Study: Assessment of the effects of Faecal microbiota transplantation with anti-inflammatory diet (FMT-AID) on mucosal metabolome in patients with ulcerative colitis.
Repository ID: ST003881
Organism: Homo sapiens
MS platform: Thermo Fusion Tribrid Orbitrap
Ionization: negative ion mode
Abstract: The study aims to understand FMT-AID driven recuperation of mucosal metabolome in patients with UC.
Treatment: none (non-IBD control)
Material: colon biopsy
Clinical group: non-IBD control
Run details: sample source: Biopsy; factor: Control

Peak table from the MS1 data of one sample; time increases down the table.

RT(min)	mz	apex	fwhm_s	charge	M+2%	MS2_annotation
0.40	91.004	2.3e6	22	-	-
0.40	112.986	1.5e6	19	-	-	C2F3O2-
0.40	116.928	1.4e6	24	-	-
0.48	115.921	5.0e5	7	-	-
0.48	304.910	4.8e5	7	-	-
0.48	148.950	4.3e5	7	-	-
0.48	275.907	3.4e5	7	-	-
0.48	175.969	3.1e5	7	-	-
0.51	272.960	5.4e6	5	1	27
0.51	174.956	3.1e6	8	1	1
0.51	288.937	1.9e6	5	-	-
0.51	160.976	1.4e6	7	1	-
0.51	159.979	1.2e6	7	-	-
0.51	130.984	1.1e6	8	1	13
0.51	402.918	5.5e5	7	-	-
0.51	386.941	5.3e5	5	-	-
0.51	340.947	5.0e5	7	1	-
0.51	356.925	3.3e5	7	-	-
0.54	226.966	3.4e6	7	1	13
0.54	294.954	1.6e6	7	1	14
0.54	378.916	1.5e6	5	-	-
0.54	362.942	1.4e6	5	-	-
0.54	128.960	1.1e6	7	-	-
0.54	310.929	1.0e6	5	-	-
0.54	242.944	4.7e5	8	-	-
0.56	394.891	8.1e5	7	-	-
0.56	384.937	3.7e5	7	-	-
0.59	112.986	1.7e7	9	1	1
0.59	264.935	4.3e6	5	1	7
0.59	248.961	3.7e6	8	1	-
0.59	348.897	3.0e6	7	-	-
0.59	332.923	2.7e6	7	1	7
0.59	280.909	2.5e6	5	-	-
0.59	180.973	1.9e6	7	-	-
0.59	416.885	1.9e6	7	-	-
0.59	364.871	1.8e6	7	-	-
0.59	432.859	1.7e6	7	-	-
0.59	484.872	1.5e6	7	-	-
0.59	500.846	1.5e6	7	-	-
0.59	196.947	1.4e6	7	-	-
0.59	316.949	1.4e6	12	-	-
0.59	516.820	1.2e6	7	-	-
0.59	400.911	1.1e6	7	-	-
0.59	584.808	8.9e5	7	-	-
0.59	568.834	8.9e5	7	-	-
0.59	448.833	8.2e5	7	-	-
0.59	468.898	7.2e5	7	-	-
0.59	552.860	7.0e5	7	-	-
0.59	350.895	4.1e5	7	-	-
0.59	282.907	4.0e5	7	-	-
0.59	366.869	3.9e5	7	-	-
0.59	434.857	3.2e5	7	-	-
0.62	128.960	6.5e6	7	1	8
0.62	173.105	1.2e6	5	-	-	C6H13N4O2-
0.62	296.883	9.1e5	7	-	-
0.62	380.845	4.0e5	5	-	-
0.62	212.921	3.3e5	5	-	-
0.65	225.062	2.2e7	5	-	-
0.65	208.000	2.1e6	7	-	-
0.65	154.062	2.1e6	7	-	-	C6H8N3O2-
0.65	223.974	9.2e5	7	-	-
0.68	124.007	5.0e7	5	1	4	C2H7NO3S [M-H]-
0.68	145.062	2.2e7	7	-	-
0.68	118.051	6.8e6	7	1	-	C4H9NO3 [M-H]-
0.68	140.012	6.3e6	7	1	-
0.68	228.065	3.8e6	7	1	5
0.68	179.056	3.0e6	9	1	-
0.68	131.046	2.5e6	7	-	-
0.68	307.074	2.1e6	5	-	-
0.68	284.099	2.0e6	5	-	-
0.68	168.043	1.7e6	7	-	-	C4H11NO4P-
0.68	271.005	1.7e6	5	-	-
0.68	127.051	1.3e6	5	-	-
0.68	304.071	1.1e6	5	-	-
0.68	286.979	1.0e6	5	-	-
0.68	214.049	9.5e5	7	-	-
0.68	323.079	9.4e5	5	-	-
0.68	287.009	9.4e5	5	-	-
0.68	320.076	7.2e5	7	1	-
0.68	281.032	7.0e5	7	-	-
0.68	279.027	4.1e5	7	-	-
0.68	125.007	3.4e5	5	-	-
0.68	113.036	3.3e5	5	-	-
0.71	128.035	1.4e7	8	1	-
0.71	147.049	8.7e6	7	1	-
0.71	102.056	2.5e6	7	1	-
0.71	315.082	1.6e6	5	-	-
0.71	205.051	1.5e6	8	-	-
0.71	293.043	1.4e6	7	-	-
0.71	232.062	1.1e6	5	-	-
0.71	146.043	9.7e5	8	-	-
0.71	174.089	9.7e5	7	-	-
0.71	331.056	9.0e5	5	-	-
0.71	231.065	7.8e5	5	-	-
0.71	218.045	7.7e5	5	-	-
0.71	214.034	7.2e5	8	-	-
0.71	309.047	7.2e5	7	-	-
0.71	301.066	6.8e5	5	-	-
0.71	131.083	5.7e5	8	-	-
0.71	146.051	3.5e5	7	-	-
0.71	146.042	3.1e5	10	-	-
0.74	218.032	4.1e7	7	-	-
0.74	219.028	3.3e7	7	1	16
0.74	132.030	3.2e7	8	1	1
0.74	262.039	3.1e7	7	-	-
0.74	263.035	2.1e7	5	1	2
0.74	217.035	2.0e7	7	1	-
0.74	261.042	1.9e7	7	-	-
0.74	306.046	8.0e6	7	-	-
0.74	260.046	6.1e6	7	-	-
0.74	305.049	5.7e6	7	-	-
0.74	105.017	5.1e6	7	-	-
0.74	216.039	4.8e6	7	-	-
0.74	175.021	3.7e6	7	-	-
0.74	174.024	3.5e6	7	-	-
0.74	293.067	3.5e6	7	-	-
0.74	177.019	2.6e6	7	-	-
0.74	292.071	2.5e6	7	-	-
0.74	104.021	2.5e6	7	-	-
0.74	151.023	2.4e6	7	-	-
0.74	176.023	1.9e6	7	-	-
0.74	337.074	1.8e6	7	-	-
0.74	336.078	1.8e6	7	-	-
0.74	249.022	1.7e6	10	-	-
0.74	172.042	1.4e6	7	-	-
0.74	173.028	1.3e6	8	-	-
0.74	131.014	1.2e6	7	-	-
0.74	380.085	1.2e6	5	-	-
0.74	146.049	1.1e6	8	-	-
0.74	150.026	9.7e5	7	-	-
0.74	130.017	8.4e5	5	-	-
0.74	203.016	7.6e5	5	-	-
0.74	220.035	7.3e5	5	-	-
0.74	289.116	6.8e5	8	-	-
0.74	202.019	6.5e5	7	-	-
0.74	249.059	5.9e5	7	-	-
0.74	115.004	5.8e5	10	-	-
0.74	291.074	5.7e5	5	-	-
0.74	146.049	5.1e5	8	-	-
0.74	149.024	4.9e5	5	-	-
0.74	303.057	4.7e5	5	-	-
0.77	205.014	1.1e7	10	1	1
0.77	204.018	7.6e6	10	1	3
0.77	130.062	3.8e6	5	-	-
0.77	88.040	3.1e6	7	-	-
0.77	203.022	1.8e6	10	-	-
0.77	488.163	1.7e6	7	-	-
0.77	248.025	1.6e6	8	-	-
0.77	159.009	1.4e6	10	-	-
0.77	203.068	1.1e6	8	-	-
0.77	158.012	1.1e6	10	-	-
0.77	367.137	1.1e6	7	-	-
0.77	204.054	9.9e5	7	-	-
0.77	445.054	9.4e5	8	1	-	Cdp-ethanolamine, C11H20N4O11P2 [M-H]-
0.77	474.148	5.8e5	7	-	-
0.77	247.029	5.6e5	7	-	-
0.77	466.125	5.2e5	7	-	-
0.77	198.050	4.6e5	5	-	-
0.77	248.062	4.3e5	8	-	-
0.77	299.098	3.8e5	10	-	-
0.77	345.098	3.7e5	7	-	-
0.77	263.056	3.7e5	7	-	-
0.77	107.016	3.1e5	15	-	-
0.79	549.169	4.0e6	5	1	-
0.79	387.115	1.5e6	8	1	-
0.79	195.051	1.2e6	8	-	-
0.79	274.077	1.0e6	5	-	-
0.79	275.074	1.0e6	5	-	-
0.79	266.089	7.4e5	7	-	-
0.79	260.089	6.6e5	8	-	-
0.79	220.083	6.2e5	7	-	-
0.79	318.084	5.7e5	5	-	-
0.79	341.110	5.3e5	7	-	-
0.79	319.081	4.9e5	8	-	-
0.79	233.078	4.8e5	8	-	-
0.79	119.035	4.8e5	10	-	-
0.79	261.073	4.6e5	8	-	-
0.79	160.062	4.3e5	5	-	-
0.79	290.100	3.8e5	8	-	-
0.79	248.044	3.4e5	10	-	-
0.82	425.082	9.2e6	7	1	8
0.82	132.013	5.9e6	5	-	-
0.82	135.030	4.7e6	10	1	-
0.82	181.072	2.4e6	7	-	-
0.82	601.141	1.4e6	8	1	-
0.82	165.041	1.4e6	10	1	-
0.82	274.105	1.3e6	8	-	-	C10H16N3O6-
0.82	318.060	9.1e5	7	-	-
0.82	244.023	7.9e5	8	-	-
0.82	439.087	7.9e5	7	1	-
0.82	209.067	4.9e5	7	-	-
0.82	249.041	4.5e5	8	-	-
0.82	277.034	3.8e5	8	-	-
0.82	161.026	3.8e5	8	-	-
0.82	160.936	3.7e5	14	-	-
0.82	711.222	3.5e5	7	-	-
0.85	171.043	2.1e6	7	-	-
0.85	523.059	1.8e6	7	1	-
0.85	256.060	1.5e6	7	-	-
0.85	322.045	1.3e6	10	1	-
